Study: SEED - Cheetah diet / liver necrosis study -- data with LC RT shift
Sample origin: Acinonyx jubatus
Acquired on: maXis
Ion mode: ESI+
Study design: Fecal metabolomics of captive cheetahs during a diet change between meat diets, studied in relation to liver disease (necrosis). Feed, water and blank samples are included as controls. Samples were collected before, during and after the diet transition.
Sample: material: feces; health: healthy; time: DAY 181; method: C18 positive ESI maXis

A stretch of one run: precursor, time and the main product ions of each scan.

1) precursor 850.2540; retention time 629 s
moz = np.array([149.045, 223.067, 225.048, 267.000, 281.049, 285.008, 299.063, 341.023, 355.071, 356.068, 357.066, 359.027, 360.031, 371.099, 372.101, 429.090, 430.094, 431.087])
int = np.array([12, 18, 17, 13, 18, 18, 30, 11, 100, 24, 18, 24, 14, 33, 16, 13, 12, 10])

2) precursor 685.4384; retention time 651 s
moz = np.array([123.044, 137.058, 163.075, 179.073, 181.082, 193.084, 197.076, 237.108, 251.097, 253.111, 267.123, 269.136, 311.147, 325.160, 339.145, 683.354, 683.426, 685.434])
int = np.array([9, 6, 7, 8, 10, 12, 11, 7, 6, 8, 7, 7, 7, 7, 9, 7, 20, 100])

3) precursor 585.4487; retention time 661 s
moz = np.array([123.042, 132.986, 191.069, 195.095, 197.078, 209.076, 211.094, 223.093, 237.110, 249.113, 251.092, 295.116, 529.383, 530.387, 582.367, 583.286, 583.385, 585.449])
int = np.array([7, 3, 3, 5, 5, 3, 3, 3, 6, 3, 3, 3, 6, 3, 8, 3, 7, 100])

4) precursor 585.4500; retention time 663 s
moz = np.array([90.977, 123.040, 158.966, 179.074, 181.084, 193.084, 197.081, 209.078, 221.117, 237.110, 238.117, 295.155, 313.160, 323.154, 582.371, 583.252, 583.390, 585.446])
int = np.array([5, 13, 8, 6, 10, 7, 6, 11, 8, 7, 6, 6, 8, 7, 20, 5, 8, 100])

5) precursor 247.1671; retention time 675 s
moz = np.array([124.087, 135.970, 148.085, 165.115])
int = np.array([100, 7, 17, 13])

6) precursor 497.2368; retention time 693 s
moz = np.array([90.977, 123.043, 132.990, 158.965, 165.053, 177.086, 181.086, 209.079, 223.092, 226.952, 237.112, 251.118, 294.940, 295.152, 494.320, 494.560, 495.211, 495.252])
int = np.array([49, 23, 13, 100, 8, 12, 10, 8, 8, 37, 14, 10, 11, 8, 12, 11, 11, 9])

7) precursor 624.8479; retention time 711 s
moz = np.array([90.978, 158.965, 216.924, 226.950, 331.955, 540.010, 622.030, 623.033])
int = np.array([8, 12, 6, 9, 4, 13, 100, 17])

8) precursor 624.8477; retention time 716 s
moz = np.array([158.965, 216.924, 226.950, 413.978, 477.989, 540.007, 622.027, 623.031])
int = np.array([8, 11, 12, 4, 8, 12, 100, 21])

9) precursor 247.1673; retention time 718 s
moz = np.array([107.059, 124.087, 125.090, 148.085, 189.110])
int = np.array([5, 100, 24, 22, 5])

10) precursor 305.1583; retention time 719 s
moz = np.array([167.996, 303.140, 305.157])
int = np.array([9, 13, 100])

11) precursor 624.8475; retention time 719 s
moz = np.array([158.964, 216.927, 226.952, 393.974, 475.992, 540.006, 622.029, 623.035])
int = np.array([14, 4, 13, 4, 5, 8, 100, 21])

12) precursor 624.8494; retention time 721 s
moz = np.array([158.964, 216.923, 226.951, 540.008, 622.028, 623.034])
int = np.array([5, 10, 8, 13, 100, 13])

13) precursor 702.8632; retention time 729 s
moz = np.array([90.978, 158.964, 226.952, 362.925, 430.914])
int = np.array([6, 27, 100, 14, 5])
